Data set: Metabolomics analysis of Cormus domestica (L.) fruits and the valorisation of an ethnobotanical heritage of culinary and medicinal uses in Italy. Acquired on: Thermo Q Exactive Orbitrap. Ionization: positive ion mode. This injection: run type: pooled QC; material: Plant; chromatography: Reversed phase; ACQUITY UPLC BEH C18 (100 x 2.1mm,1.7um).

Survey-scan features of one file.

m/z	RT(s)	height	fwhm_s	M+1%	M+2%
117.0544	1	1.8e6	25	-	-
282.2789	2	7.3e6	24	19	-
85.0283	2	2.8e6	25	-	-
97.0283	2	1.8e6	25	-	-
99.0439	2	1.8e6	25	-	-
113.0231	2	1.2e6	25	-	-
109.0283	2	1.1e6	25	-	-
255.2315	3	1.7e6	24	-	-
283.2629	3	1.7e6	24	-	-
257.2471	3	1.1e6	24	18	-
102.9700	4	4.1e6	5	-	-
183.0861	4	2.2e6	25	-	-
172.9921	5	2.2e6	23	-	-
143.0336	5	1.3e6	4	-	-
102.9701	6	4.1e6	1	-	-
102.9701	7	4.1e6	2	-	-
148.9756	7	1.2e6	6	-	-
143.0336	7	1.4e6	3	-	-
143.0336	10	1.3e6	2	-	-
143.0336	12	1.5e6	1	-	-
148.9756	12	1.1e6	3	-	-
103.0388	13	1.4e6	25	-	-
143.0337	14	1.5e6	4	-	-
148.9755	15	1.2e6	1	-	-
102.9701	16	4.2e6	5	-	-
148.9756	18	1.2e6	4	-	-
102.9701	19	4.4e6	3	-	-
102.1276	19	3.4e6	25	-	-
122.0962	19	2.1e6	25	-	-
143.0337	19	1.5e6	4	-	-
118.0861	21	6.2e6	23	-	-
130.1589	22	7.3e6	25	8	-
143.0337	22	1.4e6	2	-	-
98.9840	22	1.1e6	22	-	-
129.0520	22	4.4e6	23	-	-
84.9595	22	3.3e6	22	-	-
116.9717	22	1.0e6	23	-	-
150.9686	22	3.9e6	23	-	-
159.9689	22	2.6e6	23	-	-
164.9842	22	2.1e6	23	-	-
113.9635	22	2.0e6	23	-	-
161.9693	22	1.5e6	23	-	-
173.9845	22	1.5e6	22	-	-
136.9529	22	1.1e6	23	-	-
149.0023	23	5.7e6	3	-	-
125.0387	23	4.3e6	3	-	-
111.0231	23	4.2e6	2	-	-
121.0075	23	3.1e6	3	-	-
139.0179	23	2.1e6	3	-	-
153.0332	23	1.1e6	3	-	-
129.0194	23	6.8e6	1	-	-
93.0125	23	1.1e6	3	-	-
100.0241	23	3.1e6	1	-	-
191.0224	23	2.2e6	2	-	-
165.0605	24	7.6e6	2	12	14
166.0248	24	4.1e6	2	-	-
114.0398	24	4.1e6	2	-	-
262.9921	24	3.4e6	2	-	-
177.0067	24	3.0e6	3	-	-
167.0127	24	2.2e6	3	-	-
82.0136	24	1.8e6	3	-	-
195.0174	24	1.6e6	2	-	-
175.0449	24	1.5e6	2	-	-
174.9912	24	1.3e6	3	-	-
206.9928	24	1.3e6	2	-	-
274.9400	24	1.3e6	2	-	-
118.0347	24	1.0e6	2	-	-
116.0374	24	1.0e6	2	-	-
198.9396	24	8.8e6	2	10	15
179.0397	24	8.5e6	2	10	19
181.0017	24	8.1e6	2	-	-
246.9435	24	5.8e6	2	-	-
241.9992	24	4.4e6	2	-	-
149.9526	24	3.9e6	4	-	-
176.9704	24	3.9e6	2	-	-
182.9619	24	3.8e6	2	-	-
152.0093	24	3.5e6	2	-	-
346.9082	24	3.5e6	2	16	-
344.9462	24	2.5e6	2	25	24
328.8976	24	2.4e6	2	-	-
258.9276	24	2.3e6	2	-	-
312.9196	24	1.9e6	2	-	-
360.9238	24	1.8e6	2	-	-
264.9542	24	1.8e6	2	-	-
398.9050	24	1.8e6	2	-	-
256.0149	24	1.8e6	2	-	-
159.0500	24	1.8e6	2	-	-
272.9430	24	1.7e6	2	-	-
458.8552	24	1.6e6	2	-	-
129.9789	24	1.4e6	2	-	-
79.0177	24	1.4e6	2	-	-
243.0001	24	1.3e6	2	-	-
240.9168	24	1.3e6	2	-	-
184.9597	24	1.2e6	2	-	-
174.0609	24	1.2e6	2	-	-
243.9969	24	1.2e6	2	-	-
223.9886	24	1.1e6	2	-	-
220.9431	24	1.1e6	2	-	-
362.9566	24	1.1e6	2	-	-
426.9001	24	1.0e6	2	-	-
